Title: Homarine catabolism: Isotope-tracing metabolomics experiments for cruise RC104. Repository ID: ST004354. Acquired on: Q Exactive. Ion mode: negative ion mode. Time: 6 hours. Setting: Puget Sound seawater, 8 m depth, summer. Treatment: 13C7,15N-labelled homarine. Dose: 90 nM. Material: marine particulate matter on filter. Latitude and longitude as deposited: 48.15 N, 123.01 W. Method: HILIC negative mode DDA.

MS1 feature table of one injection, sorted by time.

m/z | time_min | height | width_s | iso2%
211.2805 | 12.14 | 3.8e4 | 9 | -
211.9172 | 12.14 | 2.0e4 | 17 | -
303.8762 | 12.14 | 1.5e4 | 16 | -
214.9333 | 12.15 | 6.9e4 | 29 | -
145.0496 | 12.15 | 4.8e4 | 18 | -
190.9743 | 12.15 | 4.3e4 | 49 | -
314.8811 | 12.15 | 3.6e4 | 45 | -
115.0025 | 12.15 | 2.2e4 | 32 | -
192.9719 | 12.15 | 2.0e4 | 18 | -
256.9466 | 12.15 | 1.9e4 | 41 | -
298.9035 | 12.15 | 1.7e4 | 30 | -
254.9015 | 12.15 | 1.5e4 | 10 | -
295.8874 | 12.15 | 1.5e4 | 27 | -
206.9520 | 12.18 | 1.0e5 | 49 | -
134.9808 | 12.18 | 5.8e4 | 66 | -
280.9055 | 12.18 | 4.2e4 | 51 | -
61.0169 | 12.18 | 3.6e4 | 13 | -
338.8960 | 12.18 | 2.8e4 | 22 | -
315.8831 | 12.18 | 2.0e4 | 12 | -
291.8689 | 12.18 | 1.6e4 | 26 | -
274.9220 | 12.18 | 1.5e4 | 49 | -
190.9514 | 12.18 | 1.5e4 | 27 | -
283.8800 | 12.20 | 2.8e4 | 12 | -
274.8811 | 12.20 | 1.6e4 | 20 | -
188.0558 | 12.20 | 1.4e4 | 9 | -
166.9566 | 12.20 | 1.4e4 | 71 | -
244.9034 | 12.20 | 1.2e4 | 8 | -
61.0008 | 12.22 | 1.1e5 | 6 | -
172.9761 | 12.22 | 6.1e4 | 54 | -
129.9586 | 12.22 | 1.6e4 | 75 | -
238.9074 | 12.22 | 1.4e4 | 42 | -
154.0865 | 12.22 | 1.4e4 | 35 | -
262.9076 | 12.22 | 1.3e4 | 19 | -
212.1327 | 12.24 | 3.3e4 | 25 | -
187.9302 | 12.24 | 1.2e4 | 8 | -
187.0619 | 12.26 | 1.2e4 | 14 | -
159.0667 | 12.28 | 3.3e4 | 17 | -
284.2677 | 12.28 | 1.9e4 | 88 | -
61.0021 | 12.28 | 1.3e4 | 50 | -
217.9828 | 12.28 | 1.2e4 | 14 | -
141.0004 | 12.31 | 6.4e4 | 23 | -
136.8621 | 12.31 | 2.4e4 | 19 | -
159.9919 | 12.31 | 2.1e4 | 20 | -
157.0149 | 12.33 | 6.9e4 | 111 | -
116.9274 | 12.33 | 5.7e4 | 119 | -
146.9650 | 12.33 | 4.8e4 | 37 | -
61.0165 | 12.33 | 3.3e4 | 13 | -
192.0390 | 12.33 | 2.7e4 | 16 | -
143.9146 | 12.33 | 2.4e4 | 27 | -
134.0476 | 12.33 | 2.2e4 | 8 | -
299.9865 | 12.33 | 2.2e4 | 22 | -
138.9134 | 12.33 | 1.7e4 | 31 | -
143.0339 | 12.33 | 1.6e4 | 14 | -
122.0348 | 12.35 | 6.0e4 | 10 | -
144.0142 | 12.35 | 4.3e4 | 10 | -
315.0686 | 12.35 | 2.3e4 | 10 | -
244.0161 | 12.35 | 2.2e4 | 23 | -
284.0089 | 12.35 | 1.8e4 | 20 | -
202.9998 | 12.35 | 1.5e4 | 17 | -
150.0520 | 12.38 | 4.5e4 | 19 | -
226.0180 | 12.38 | 4.2e4 | 21 | -
208.0166 | 12.38 | 3.0e4 | 21 | -
331.0461 | 12.38 | 2.5e4 | 16 | -
174.0408 | 12.38 | 2.4e4 | 17 | -
150.0299 | 12.38 | 1.3e4 | 10 | -
150.0583 | 12.40 | 7.7e4 | 17 | -
149.0550 | 12.40 | 6.8e4 | 16 | -
107.0653 | 12.40 | 5.3e4 | 10 | -
134.0480 | 12.40 | 3.8e4 | 13 | -
106.0682 | 12.40 | 3.6e4 | 12 | -
157.1225 | 12.40 | 3.6e4 | 93 | -
181.0135 | 12.40 | 2.9e4 | 26 | -
103.0518 | 12.40 | 2.8e4 | 17 | -
404.1045 | 12.40 | 2.4e4 | 18 | -
207.0198 | 12.40 | 2.1e4 | 13 | -
315.0811 | 12.40 | 1.5e4 | 6 | -
272.0541 | 12.40 | 1.4e4 | 10 | -
208.0198 | 12.40 | 1.3e4 | 25 | -
139.0502 | 12.40 | 1.3e4 | 60 | -
151.0554 | 12.41 | 9.2e4 | 17 | -
133.0509 | 12.41 | 7.4e4 | 22 | -
74.0235 | 12.41 | 4.9e4 | 25 | -
108.0191 | 12.41 | 3.1e4 | 8 | -
191.0420 | 12.41 | 1.8e4 | 21 | -
341.9436 | 12.41 | 1.3e4 | 6 | -
259.9938 | 12.44 | 4.6e4 | 21 | -
129.0311 | 12.44 | 2.2e4 | 8 | -
275.9713 | 12.44 | 2.0e4 | 20 | -
212.1232 | 12.44 | 1.8e4 | 27 | -
117.0909 | 12.44 | 1.6e4 | 34 | -
61.0200 | 12.44 | 1.5e4 | 23 | -
105.0649 | 12.44 | 1.5e4 | 17 | -
169.0240 | 12.46 | 1.3e4 | 16 | -
212.0173 | 12.48 | 3.5e4 | 30 | -
143.0340 | 12.48 | 1.6e4 | 26 | -
131.0339 | 12.55 | 4.1e4 | 22 | -
80.0105 | 12.55 | 3.0e4 | 124 | -
159.0290 | 12.55 | 2.6e4 | 29 | -
241.9957 | 12.55 | 2.6e4 | 23 | -
141.0003 | 12.57 | 6.7e4 | 9 | -
160.0605 | 12.57 | 5.6e4 | 6 | -
244.0590 | 12.57 | 4.8e4 | 23 | -
174.0876 | 12.57 | 4.4e4 | 14 | -
61.0141 | 12.57 | 1.9e4 | 46 | -
61.0256 | 12.57 | 1.4e4 | 44 | -
161.0446 | 12.59 | 4.7e4 | 32 | -
131.0815 | 12.59 | 4.5e4 | 17 | -
503.1620 | 12.59 | 4.3e4 | 32 | -
211.2806 | 12.59 | 3.6e4 | 10 | -
182.0581 | 12.59 | 3.5e4 | 17 | -
61.0361 | 12.59 | 3.5e4 | 53 | -
106.0683 | 12.59 | 2.2e4 | 9 | -
121.0032 | 12.59 | 1.5e4 | 21 | -
191.9747 | 12.59 | 1.3e4 | 13 | -
193.0712 | 12.63 | 3.9e4 | 10 | -
61.0169 | 12.63 | 2.5e4 | 8 | -
78.9578 | 12.63 | 2.1e4 | 20 | -
95.9605 | 12.63 | 1.3e4 | 5 | -
136.0506 | 12.65 | 8.1e4 | 13 | -
134.0349 | 12.65 | 6.0e4 | 22 | -
121.0508 | 12.65 | 5.4e4 | 22 | -
68.0129 | 12.65 | 5.1e4 | 17 | -
66.0085 | 12.65 | 3.6e4 | 5 | -
65.9973 | 12.65 | 3.0e4 | 8 | -
136.8619 | 12.65 | 2.2e4 | 5 | -
133.0590 | 12.65 | 1.5e4 | 12 | -
165.0774 | 12.65 | 1.4e4 | 9 | -
141.0003 | 12.67 | 5.4e4 | 5 | -
166.0614 | 12.67 | 1.5e4 | 13 | -
61.0007 | 12.72 | 1.1e5 | 16 | -
212.1326 | 12.72 | 3.3e4 | 12 | -
665.2149 | 12.72 | 3.1e4 | 31 | -
187.9871 | 12.72 | 2.5e4 | 21 | -
145.0510 | 12.74 | 9.3e4 | 22 | -
90.0085 | 12.74 | 4.0e4 | 25 | -
159.0667 | 12.74 | 3.8e4 | 14 | -
116.0242 | 12.74 | 2.8e4 | 15 | -
172.0621 | 12.74 | 2.1e4 | 33 | -
172.0092 | 12.74 | 2.0e4 | 11 | -
89.0133 | 12.74 | 1.8e4 | 13 | -
210.0779 | 12.74 | 1.7e4 | 12 | -
216.0886 | 12.74 | 1.6e4 | 15 | -
123.0188 | 12.74 | 1.6e4 | 52 | -
185.0826 | 12.74 | 1.5e4 | 24 | -
245.9782 | 12.74 | 1.3e4 | 18 | -
118.0399 | 12.76 | 5.2e4 | 12 | -
122.0348 | 12.76 | 5.1e4 | 27 | -
341.1089 | 12.76 | 4.3e4 | 21 | -
212.0174 | 12.76 | 3.5e4 | 23 | -
175.0618 | 12.76 | 3.1e4 | 21 | -
149.0459 | 12.76 | 2.5e4 | 14 | -
154.0113 | 12.76 | 1.9e4 | 20 | -
243.0485 | 12.76 | 1.2e4 | 9 | -
131.0352 | 12.78 | 8.7e4 | 12 | -
146.0714 | 12.78 | 3.0e4 | 14 | -
133.0397 | 12.78 | 2.2e4 | 17 | -
119.0239 | 12.78 | 1.8e4 | 13 | -
108.0384 | 12.78 | 1.7e4 | 14 | -
190.0727 | 12.78 | 1.7e4 | 28 | -
152.0456 | 12.78 | 1.5e4 | 36 | -
117.0194 | 12.78 | 1.4e4 | 11 | -
172.9761 | 12.83 | 6.3e4 | 21 | -
165.0184 | 12.83 | 3.9e4 | 10 | -
61.1151 | 12.83 | 2.4e4 | 9 | -
284.2676 | 12.83 | 1.5e4 | 12 | -
137.0396 | 12.83 | 1.5e4 | 21 | -
136.0426 | 12.84 | 1.4e4 | 18 | -
232.8957 | 12.84 | 1.3e4 | 17 | -
356.8941 | 12.84 | 1.2e4 | 33 | -
188.9537 | 12.87 | 8.1e4 | 32 | -
171.0056 | 12.87 | 5.3e4 | 21 | -
190.9743 | 12.87 | 4.8e4 | 78 | -
146.0350 | 12.87 | 1.7e4 | 26 | -
284.8786 | 12.87 | 1.3e4 | 8 | -
61.0004 | 12.89 | 9.9e4 | 6 | -
121.0283 | 12.89 | 3.0e4 | 7 | -
61.9980 | 12.89 | 2.5e4 | 13 | -
65.9972 | 12.89 | 1.7e4 | 8 | -
61.0167 | 12.91 | 4.4e4 | 8 | -
129.0182 | 12.91 | 2.8e4 | 12 | -
191.9750 | 12.91 | 1.6e4 | 18 | -
121.0316 | 12.91 | 1.4e4 | 9 | -
211.0666 | 12.91 | 1.3e4 | 33 | -
100.0028 | 12.91 | 1.2e4 | 30 | -
192.9719 | 12.94 | 1.8e4 | 81 | -
136.8620 | 12.94 | 1.7e4 | 17 | -
323.0286 | 12.94 | 1.7e4 | 21 | -
296.8791 | 12.94 | 1.2e4 | 17 | -
415.1458 | 12.96 | 6.7e4 | 16 | -
198.9555 | 12.96 | 3.5e4 | 106 | -
324.8546 | 12.96 | 1.7e4 | 22 | -
827.2680 | 12.96 | 1.7e4 | 29 | -
211.7866 | 12.96 | 1.3e4 | 27 | -
182.9549 | 12.98 | 1.2e4 | 16 | -
189.0775 | 13.00 | 2.2e4 | 12 | -
246.9123 | 13.00 | 1.3e4 | 9 | -
164.9386 | 13.02 | 7.9e4 | 61 | -
150.9585 | 13.02 | 5.0e4 | 69 | -
61.0141 | 13.02 | 1.7e4 | 17 | -
233.9061 | 13.02 | 1.5e4 | 46 | -
